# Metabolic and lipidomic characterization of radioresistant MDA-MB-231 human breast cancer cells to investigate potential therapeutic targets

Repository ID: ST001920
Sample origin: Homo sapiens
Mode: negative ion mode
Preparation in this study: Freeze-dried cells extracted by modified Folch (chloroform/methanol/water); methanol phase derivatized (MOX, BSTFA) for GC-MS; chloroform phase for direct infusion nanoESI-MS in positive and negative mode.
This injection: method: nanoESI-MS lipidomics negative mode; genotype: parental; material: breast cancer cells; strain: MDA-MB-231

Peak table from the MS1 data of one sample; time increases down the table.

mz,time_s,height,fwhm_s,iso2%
747.1,52,2.4e3,1,-
509.3,52,4.8e3,7,-
567.8,52,4.2e3,2,-
597.2,52,4.1e3,5,-
632.9,52,2.7e3,18,-
721.6,52,2.4e3,2,-
1088.4,52,2.0e3,1,-
863.6,52,5.1e3,4,-
551.3,52,2.8e3,4,-
509.1,52,5.3e3,7,-
758.1,52,5.1e3,10,-
607.3,52,4.1e3,8,-
1068.4,52,2.7e3,4,-
744.6,52,2.2e3,5,-
1037.0,52,2.1e3,9,-
637.0,52,2.0e3,9,-
598.4,52,3.6e3,1,-
569.2,52,2.9e3,7,-
750.8,52,2.7e3,2,-
512.0,52,2.7e3,2,-
1090.6,52,2.5e3,8,-
812.3,52,2.3e3,13,-
840.5,52,2.2e3,4,-
1030.7,52,2.0e3,1,-
840.3,52,2.0e3,2,-
624.0,52,3.2e3,7,-
833.6,52,3.0e3,7,-
750.5,52,2.8e3,4,-
777.5,52,2.7e3,4,-
861.9,52,2.4e3,1,-
590.7,52,2.4e3,6,-
831.7,52,2.3e3,3,-
578.6,52,3.3e3,2,-
774.5,52,2.6e3,10,-
509.8,52,2.3e3,1,-
1062.6,52,2.2e3,4,-
1037.7,52,2.2e3,6,-
510.8,53,4.4e3,8,-
821.6,53,2.3e3,6,-
634.8,53,2.1e3,4,-
566.8,53,4.2e3,6,-
595.7,53,4.0e3,3,-
600.3,53,3.3e3,2,-
634.2,53,2.3e3,12,-
820.5,53,2.1e3,3,-
761.0,53,4.8e3,3,-
835.4,53,4.4e3,4,-
844.6,53,2.5e3,2,-
508.2,53,2.3e3,9,-
1060.4,53,2.3e3,2,-
804.3,53,2.3e3,2,-
793.4,53,2.0e3,2,-
639.7,53,3.5e3,6,-
775.7,53,3.2e3,5,-
1067.4,53,2.6e3,9,-
622.1,53,2.6e3,6,-
811.0,53,2.6e3,4,-
512.1,53,2.3e3,8,-
722.7,53,2.2e3,3,-
656.1,53,2.0e3,3,-
508.0,53,2.0e3,5,-
592.1,53,5.4e3,8,-
576.1,53,3.8e3,7,-
556.9,53,3.7e3,6,-
549.9,53,3.3e3,2,-
510.1,53,3.1e3,12,-
626.2,53,3.1e3,5,-
831.5,53,3.0e3,7,-
575.3,53,2.5e3,7,-
1060.7,53,2.1e3,3,-
764.5,53,2.1e3,6,-
802.4,53,2.0e3,5,-
818.4,53,5.1e3,3,-
776.6,53,3.4e3,18,-
792.5,53,3.3e3,7,-
591.1,53,3.3e3,13,-
576.3,53,3.3e3,1,-
640.3,53,2.8e3,3,-
622.0,53,2.7e3,7,-
766.6,53,2.5e3,5,-
625.1,53,2.4e3,13,-
911.6,53,2.1e3,5,-
757.4,53,2.1e3,6,-
773.7,53,2.0e3,6,-
511.1,53,5.1e3,13,-
790.4,53,4.8e3,6,-
577.6,53,3.9e3,3,-
616.4,53,3.5e3,1,-
792.5,53,2.7e3,3,-
1038.4,53,2.5e3,1,-
507.2,53,2.4e3,6,-
862.5,53,2.4e3,9,-
1062.1,53,2.2e3,2,-
1059.8,53,2.0e3,3,-
555.3,53,2.0e3,2,-
718.6,53,5.3e3,5,-
539.3,53,4.7e3,4,-
551.1,53,4.5e3,2,-
538.8,53,4.3e3,5,-
590.1,53,4.1e3,6,-
872.6,53,2.9e3,2,-
818.9,53,2.8e3,1,-
1086.8,53,2.2e3,5,-
1054.9,53,2.1e3,1,-
911.6,53,2.1e3,9,-
645.1,53,2.0e3,5,-
539.1,54,5.4e3,7,-
552.2,54,4.2e3,3,-
807.1,54,3.7e3,2,-
606.1,54,2.9e3,7,-
1069.7,54,2.5e3,5,-
746.8,54,2.4e3,1,-
620.3,54,2.2e3,3,-
763.2,54,2.1e3,2,-
569.2,54,3.6e3,4,-
1039.5,54,2.9e3,7,-
1085.0,54,2.2e3,3,-
649.0,54,2.1e3,7,-
635.1,54,2.0e3,3,-
846.4,54,2.0e3,6,-
819.4,54,3.8e3,4,-
836.8,54,3.8e3,1,-
805.6,54,3.6e3,5,-
718.3,54,3.3e3,1,-
511.4,54,3.3e3,2,-
635.4,54,2.4e3,2,-
1014.5,54,2.3e3,2,-
1087.3,54,2.1e3,3,-
538.1,54,5.2e3,12,-
883.7,54,2.9e3,3,-
746.5,54,2.6e3,2,-
625.9,54,2.5e3,3,-
783.3,54,2.3e3,10,-
721.8,54,2.1e3,1,-
598.0,54,3.3e3,6,-
618.0,54,3.1e3,12,-
1065.4,54,2.3e3,10,-
750.8,54,2.2e3,1,-
842.4,54,2.2e3,3,-
749.6,54,2.1e3,5,-
644.2,54,2.1e3,7,-
875.4,54,2.0e3,4,-
509.0,54,4.9e3,2,-
889.6,54,3.1e3,2,-
806.8,54,3.1e3,10,-
597.4,54,2.8e3,1,-
1065.5,54,2.7e3,6,-
804.4,54,2.7e3,4,-
791.4,54,2.3e3,5,-
837.5,54,2.2e3,4,-
873.6,54,2.0e3,5,-
809.4,54,4.1e3,10,-
614.1,54,3.6e3,4,-
784.2,54,3.3e3,7,-
632.1,54,3.1e3,2,-
592.7,54,2.7e3,4,-
549.3,54,2.4e3,5,-
793.4,54,2.0e3,4,-
590.2,55,4.5e3,7,-
640.0,55,3.5e3,9,-
719.7,55,2.8e3,3,-
1040.1,55,2.6e3,6,-
773.7,55,2.5e3,4,-
636.9,55,2.2e3,12,-
1038.0,55,2.2e3,7,-
814.4,55,2.1e3,4,-
859.4,55,2.0e3,1,-
1086.3,55,2.0e3,1,-
642.1,55,3.1e3,9,-
1066.5,55,3.1e3,2,-
616.7,55,2.9e3,6,-
775.6,55,2.8e3,2,-
636.1,55,2.7e3,7,-
656.0,55,2.2e3,8,-
886.8,55,3.5e3,2,-
883.6,55,2.9e3,6,-
640.1,55,2.8e3,2,-
832.5,55,2.7e3,11,-
844.4,55,2.6e3,6,-
484.3,55,2.4e3,2,-
1042.3,55,2.2e3,5,-
1061.6,55,2.2e3,5,-
718.6,55,5.0e3,4,-
790.4,55,4.7e3,5,-
1059.1,55,2.5e3,2,-
613.7,55,2.5e3,1,-
638.4,55,2.4e3,3,-
766.5,55,2.4e3,4,-
549.6,55,2.2e3,5,-
857.5,55,2.1e3,8,-
783.8,55,3.5e3,6,-
762.4,55,3.3e3,11,-
864.6,55,3.1e3,3,-
1014.7,55,2.5e3,2,-
484.2,55,2.1e3,7,-
567.7,55,4.5e3,3,-
1041.0,55,2.5e3,3,-
1087.0,55,2.2e3,4,-
746.7,55,2.2e3,1,-
732.2,55,2.2e3,7,-
742.6,55,2.0e3,3,-
592.4,55,5.2e3,3,-
551.1,55,3.9e3,12,-
593.1,55,3.3e3,4,-
508.4,55,2.7e3,4,-
630.1,55,2.6e3,7,-
658.2,55,2.4e3,4,-
1068.8,55,2.4e3,7,-
628.1,55,2.4e3,7,-
721.5,55,2.3e3,3,-
483.2,55,2.2e3,2,-
871.6,55,2.2e3,6,-
816.3,55,2.1e3,4,-
758.2,56,5.3e3,9,-
559.4,56,4.5e3,4,-
606.3,56,3.7e3,6,-
722.6,56,2.7e3,3,-
619.7,56,2.1e3,3,-
911.7,56,2.0e3,2,-
890.6,56,2.0e3,4,-
837.4,56,2.6e3,7,-
644.1,56,2.4e3,4,-
1089.7,56,2.3e3,1,-
1065.0,56,2.3e3,5,-
638.2,56,2.1e3,9,-
885.0,56,2.1e3,1,-
609.7,56,4.7e3,4,-
808.7,56,4.2e3,12,-
844.4,56,3.0e3,4,-
816.5,56,3.0e3,11,-
861.8,56,2.9e3,2,-
551.8,56,2.7e3,3,-
1061.7,56,2.4e3,14,-
1038.4,56,2.4e3,11,-
1051.5,56,2.1e3,1,-
834.5,56,3.8e3,1,-
809.0,56,3.4e3,2,-
749.6,56,2.4e3,9,-
634.2,56,2.4e3,10,-
1012.9,56,2.3e3,3,-
613.0,56,4.2e3,9,-
1066.3,56,3.9e3,1,-
1040.6,56,3.8e3,4,-
509.0,56,3.7e3,1,-
623.9,56,2.4e3,18,-
599.0,56,2.4e3,3,-
620.4,56,2.3e3,3,-
865.6,56,2.3e3,5,-
597.7,56,2.0e3,1,-
859.7,56,2.0e3,1,-
536.2,56,5.3e3,4,-
612.2,56,4.8e3,6,-
818.3,56,4.0e3,6,-
861.6,56,3.8e3,9,-
806.3,56,3.1e3,9,-
630.8,56,2.9e3,18,-
591.6,56,2.5e3,3,-
601.0,56,2.3e3,8,-
533.3,56,2.2e3,1,-
637.3,56,2.0e3,2,-
576.1,56,3.7e3,6,-
746.5,56,2.8e3,7,-
626.2,56,2.7e3,6,-
624.5,56,2.6e3,2,-
857.6,56,2.5e3,5,-
817.4,56,2.4e3,6,-
598.6,56,2.2e3,2,-
617.0,56,4.3e3,8,-
835.8,56,4.2e3,1,-
805.6,56,3.4e3,3,-
719.5,56,3.4e3,2,-
540.2,56,3.1e3,5,-
883.7,56,2.7e3,2,-
631.0,56,2.7e3,10,-
1014.6,56,2.4e3,6,-
859.6,56,2.1e3,7,-
863.6,57,5.4e3,3,-
804.6,57,2.5e3,8,-
634.9,57,2.4e3,5,-
764.5,57,2.3e3,6,-
913.5,57,2.2e3,2,-
1042.8,57,2.0e3,3,-
630.2,57,2.8e3,2,-
538.3,57,4.8e3,4,-
775.6,57,3.1e3,3,-
716.4,57,2.3e3,6,-
557.3,57,3.1e3,2,-
832.0,57,3.1e3,21,-
1038.8,57,2.4e3,6,-
792.5,57,2.4e3,8,-
1012.4,57,2.4e3,5,-
614.7,57,2.2e3,2,-
811.0,57,2.9e3,8,-
750.7,57,2.9e3,3,-
806.4,57,2.8e3,9,-
642.1,57,2.6e3,7,-
804.8,57,2.0e3,2,-
589.0,57,4.0e3,12,-
834.6,57,4.0e3,12,-
575.8,57,3.2e3,4,-
721.5,57,2.4e3,3,-
778.5,57,2.3e3,6,-
1069.8,57,2.3e3,3,-
590.2,57,4.6e3,5,-
550.4,57,3.5e3,1,-
830.8,57,2.3e3,12,-
744.6,57,2.2e3,2,-
716.6,57,2.1e3,10,-
1028.5,57,2.1e3,2,-
593.3,57,3.5e3,5,-
864.6,57,3.2e3,6,-
1062.4,57,2.7e3,8,-
570.5,57,2.6e3,2,-
1040.3,57,2.6e3,5,-
745.7,57,2.6e3,2,-
762.1,57,2.4e3,3,-
1031.9,57,2.0e3,1,-
614.0,58,4.4e3,11,-
718.8,58,4.3e3,1,-
719.6,58,3.8e3,4,-
640.0,58,3.2e3,6,-
1068.3,58,3.0e3,6,-
622.1,58,2.8e3,7,-
1064.5,58,2.6e3,17,-
750.5,58,2.6e3,5,-
814.5,58,2.1e3,3,-
722.6,58,3.2e3,4,-
569.0,58,2.9e3,4,-
635.7,58,2.6e3,7,-
648.0,58,2.1e3,8,-
863.6,58,5.5e3,5,-
748.6,58,5.0e3,8,-
597.2,58,3.7e3,7,-
591.2,58,3.0e3,9,-
549.0,58,2.7e3,3,-
621.2,58,2.6e3,2,-
569.5,58,2.5e3,1,-
888.3,58,2.5e3,3,-
484.1,58,2.5e3,3,-
624.2,58,2.1e3,4,-
811.4,58,2.1e3,6,-
837.0,58,2.1e3,3,-
789.3,58,5.5e3,8,-
614.3,58,3.5e3,2,-
837.6,58,3.1e3,8,-
784.4,58,3.0e3,1,-
623.1,58,2.5e3,10,-
872.6,58,2.4e3,7,-
404.2,58,2.2e3,5,-
1059.8,58,2.0e3,6,-
559.9,58,3.7e3,4,-
613.4,58,2.9e3,3,-
1042.0,58,2.4e3,2,-
773.7,58,2.3e3,2,-
1087.9,58,2.2e3,9,-
820.4,58,2.1e3,7,-
1093.7,58,2.0e3,2,-
1040.4,58,2.0e3,1,-
559.4,58,4.9e3,1,-
534.3,58,4.7e3,6,-
833.3,58,3.3e3,3,-
540.1,58,3.1e3,10,-
810.2,58,3.0e3,11,-
762.6,58,2.5e3,6,-
774.7,58,2.5e3,2,-
620.4,58,2.0e3,2,-
842.5,58,2.0e3,1,-
567.1,58,4.5e3,9,-
583.6,58,4.5e3,3,-
569.2,58,3.3e3,9,-
810.2,58,3.1e3,8,-
581.7,58,2.3e3,2,-
620.8,58,2.2e3,2,-
1013.6,58,2.2e3,12,-
626.5,58,2.1e3,1,-
581.2,58,3.3e3,11,-
556.7,58,2.9e3,1,-
567.7,58,2.9e3,1,-
766.5,58,2.4e3,4,-
484.2,58,2.2e3,2,-
632.2,59,4.0e3,9,-
818.6,59,3.9e3,2,-
618.4,59,3.2e3,2,-
599.6,59,2.8e3,7,-
510.6,59,2.7e3,1,-
533.1,59,2.6e3,5,-
1064.8,59,2.6e3,5,-
1015.5,59,2.4e3,7,-
693.6,59,2.3e3,5,-
592.1,59,5.1e3,5,-
774.5,59,3.2e3,3,-
613.8,59,2.7e3,1,-
1012.5,59,2.5e3,7,-
805.2,59,2.4e3,2,-
636.3,59,2.2e3,10,-
550.1,59,3.7e3,9,-
833.6,59,3.3e3,13,-
539.6,59,3.0e3,4,-
757.6,59,2.8e3,3,-
883.5,59,2.6e3,4,-
